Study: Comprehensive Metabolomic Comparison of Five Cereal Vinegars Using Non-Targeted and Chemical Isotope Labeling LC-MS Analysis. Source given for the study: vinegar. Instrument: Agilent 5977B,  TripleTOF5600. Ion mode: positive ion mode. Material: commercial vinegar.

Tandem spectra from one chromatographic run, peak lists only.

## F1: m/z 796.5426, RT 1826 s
779.517 999
796.549 985
779.486 853
149.078 128
541.360 122
291.224 119
221.137 104
335.245 96
149.093 64
541.383 41
131.070 40
133.086 20

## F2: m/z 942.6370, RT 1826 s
925.606 999
613.435 157
367.215 91
541.364 55
485.341 52
295.176 41
149.083 39
367.239 30
147.098 29
203.131 23
89.062 22
185.123 22

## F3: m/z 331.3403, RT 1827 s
98.984 999
313.032 491
313.331 307
313.313 246
167.046 179
101.054 105
80.970 94
176.995 72
57.075 52
139.055 41

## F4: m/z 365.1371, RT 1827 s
98.973 999
293.214 859
265.070 817
259.124 404
156.893 314

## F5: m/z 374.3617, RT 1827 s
312.323 999
269.998 826
268.005 493
358.075 476
253.966 401
267.015 287
330.344 274
73.045 258
88.078 236
338.321 231
268.990 227
284.056 169
74.046 130
269.982 124
268.999 124
98.984 113
191.999 104
129.052 86
73.053 75
333.083 46
75.050 44
250.981 40
57.075 38
151.041 31
85.107 23
71.089 21

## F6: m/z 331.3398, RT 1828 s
331.344 999
98.984 157
313.321 112
70.071 64
139.053 30
58.066 29
80.975 23
88.082 12

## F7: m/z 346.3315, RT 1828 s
346.330 999
310.306 392
298.314 238
298.299 183
88.080 119
58.070 65
60.048 33
121.103 23

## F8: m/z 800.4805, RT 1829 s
691.402 999
441.337 412
691.441 330
371.197 204
165.090 136
101.066 107
177.066 47
149.091 43

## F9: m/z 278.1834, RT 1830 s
219.170 999
236.176 246
236.153 221
235.168 199
180.115 174
129.064 105
165.893 95
145.095 89
132.903 85
57.074 71
161.138 71
71.930 63
237.079 57
173.088 49
119.086 20

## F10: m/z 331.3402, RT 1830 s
331.339 999
98.982 207
313.024 136
195.044 54
88.076 29
167.051 20
95.089 15
91.059 15
313.339 14
295.016 13

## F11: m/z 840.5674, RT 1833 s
840.571 999
823.530 134
529.364 39
149.080 36
657.480 31
823.483 28
221.133 25
823.580 19
101.060 16
133.082 15
133.089 13
177.102 13
131.070 12
295.177 11
253.141 8
403.234 6
57.040 6
335.267 6

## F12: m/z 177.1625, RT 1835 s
94.899 999
107.073 963
72.939 870
55.937 846
90.905 546
57.937 406
56.966 397
149.021 356
59.933 339
91.055 247
84.965 202
177.166 194
135.925 174
131.924 168
128.946 166
98.977 145
121.105 80
103.049 74
96.964 72
82.976 66
71.933 62
56.944 55

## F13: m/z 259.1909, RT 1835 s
171.855 999
129.051 709
128.055 575
146.059 558
76.933 344
83.052 337
176.853 307
57.074 244
55.940 225
56.968 192
189.870 191
99.000 184
55.057 171
132.972 160
72.936 158
68.053 152
100.935 139
204.865 132
199.882 131
139.868 109
127.868 104
117.958 100
241.104 72
155.859 58
56.944 35

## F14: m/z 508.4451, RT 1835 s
508.450 999
295.318 338
295.305 226
214.148 32
196.135 23
385.116 21

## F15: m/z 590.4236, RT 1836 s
573.392 999
147.104 662
227.130 274
283.157 179
481.366 100
291.228 78
227.120 69
481.347 67
73.066 65
89.062 64
444.717 64
291.247 39
496.737 34
55.059 34
57.071 23
209.121 22
191.139 21

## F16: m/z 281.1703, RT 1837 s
150.026 999
151.028 979
248.981 867
191.002 351
84.966 345
265.022 339
202.050 296
149.022 287
205.016 238
205.005 179
122.029 138
91.059 119
203.051 119
167.153 108
123.029 92
93.035 80
156.141 52
81.072 37

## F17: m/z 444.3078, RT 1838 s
399.247 999
299.163 672
199.072 536
397.994 77
101.096 72
57.072 50
98.988 47
298.221 39
243.096 35
427.321 31
143.008 27
403.103 20

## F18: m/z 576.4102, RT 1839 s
559.400 999
277.214 571
165.092 339
233.192 282
233.185 181
559.365 125
133.085 91
89.056 75
89.062 50
57.074 40
175.099 35

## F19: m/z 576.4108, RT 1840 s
576.409 999
559.391 593
233.188 368
447.262 356
559.375 338
277.224 187
133.088 173
89.063 159
559.421 133
277.212 131
121.065 123
559.342 88
177.111 75
165.089 72
321.256 67
57.073 66
133.099 43
211.130 42
93.070 36
321.237 34
165.097 24
119.083 20

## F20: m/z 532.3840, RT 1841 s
515.362 999
515.333 425
277.212 201
403.223 177
89.060 145
177.112 117
147.084 27

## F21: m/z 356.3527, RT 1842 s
356.351 999
251.967 125
338.329 109
268.000 97
102.092 40

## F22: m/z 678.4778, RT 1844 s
661.434 999
661.478 278
147.103 270
291.236 233
591.657 140
569.396 137
315.176 115
678.487 112
661.455 111
661.468 111
281.086 72
271.163 47
73.071 25

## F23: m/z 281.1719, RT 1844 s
281.171 999
151.024 788
203.056 392
150.028 337
248.999 289
207.027 264
149.024 252
172.058 240
265.020 224
248.973 217
94.039 44

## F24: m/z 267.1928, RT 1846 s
156.889 999
149.059 564
184.878 371
98.982 334
56.967 190
105.030 129
105.039 43

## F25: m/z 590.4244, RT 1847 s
147.101 999
481.348 712
573.389 530
573.431 424
283.148 397
227.127 222
291.224 201
75.046 77
165.100 76
73.069 76
573.413 71
73.073 50

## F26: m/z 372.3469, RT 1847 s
267.997 999
282.051 607
356.069 576
372.345 523
266.996 462
73.049 444
250.961 394
251.973 359
281.046 303
269.975 297
223.935 254
74.048 253
249.984 250
111.048 190
178.962 181
150.043 166
147.072 137
265.025 110
251.955 108
249.994 107
248.984 107
340.031 83
149.046 83
266.020 74
266.036 74
179.965 61
71.086 57
74.054 39
57.076 34
222.936 34

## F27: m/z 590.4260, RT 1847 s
573.393 999
147.102 959
590.423 412
481.326 395
227.127 353
447.257 209
73.067 200
283.155 184
481.364 124
573.424 105
291.235 99
135.081 98
291.218 96
227.115 87
55.057 73
409.298 57
391.265 56
283.139 37
57.071 32
57.036 32
391.286 28

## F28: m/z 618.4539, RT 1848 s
618.455 999
573.379 579
147.106 185
147.098 73
80.951 54
73.071 26

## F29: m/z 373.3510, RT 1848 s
357.057 999
252.965 905
268.996 831
73.048 451
267.003 328
267.995 311
178.965 255
283.053 231
250.973 134
373.347 123
356.129 120
75.046 110
74.051 73
130.056 72
269.020 69
248.980 67
224.943 63
151.043 52
251.961 50
248.991 33
149.044 26

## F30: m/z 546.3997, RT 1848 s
147.105 999
529.374 711
239.119 398
101.065 207
73.067 176
55.059 115
57.034 39

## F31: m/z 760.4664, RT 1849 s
281.051 999
343.005 368
221.086 295

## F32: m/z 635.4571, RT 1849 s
618.412 999
147.103 502
618.442 501
148.106 265
73.067 217
526.346 200
271.154 179
327.182 158
227.142 131
101.059 88
272.154 72
57.074 66
618.472 54
57.035 33

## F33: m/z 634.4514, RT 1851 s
617.434 999
147.100 552
634.442 345
73.066 150
291.231 134
525.371 120
453.324 111
617.391 97
335.265 95
525.400 90
121.068 86
247.207 82
177.123 69
271.151 64
101.067 59
227.128 59
271.171 43
101.054 39
55.062 39

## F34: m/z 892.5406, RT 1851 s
892.542 999
875.489 193
875.554 63
373.213 37
225.139 32
105.066 31
771.443 29
353.213 27
225.122 26
223.105 16
89.061 13
105.072 11
133.085 10
177.106 9
223.136 8

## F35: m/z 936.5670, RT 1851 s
919.543 999
919.513 359
225.131 342
373.231 156
133.085 90
269.166 85
399.221 52

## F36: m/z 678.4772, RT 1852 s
678.481 999
661.451 470
661.477 287
147.104 276
569.414 192
247.203 127
535.323 124
73.066 107
291.235 107
661.417 92
101.058 67
441.324 56
379.275 52
441.304 38
661.388 23
661.430 23
371.200 17
291.223 15
71.091 15
203.122 13

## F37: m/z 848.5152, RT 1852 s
848.505 999
831.494 164
225.123 124
105.069 55
727.454 44
373.221 38
727.400 35
133.082 26
329.202 24
417.238 20
831.463 19
353.230 18
373.209 13
147.086 12
121.061 11
89.062 9
373.238 6

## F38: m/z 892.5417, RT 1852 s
892.547 999
373.219 142
225.130 118
875.522 93
251.147 50
875.492 47
177.107 42
89.064 30
105.075 22

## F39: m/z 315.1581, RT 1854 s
315.158 999
56.969 53

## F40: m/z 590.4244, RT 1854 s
573.387 999
147.101 845
590.426 733
291.228 621
227.130 268
283.156 239
481.358 234
73.066 137
101.059 107
55.060 53
57.037 40
165.084 34
265.138 29
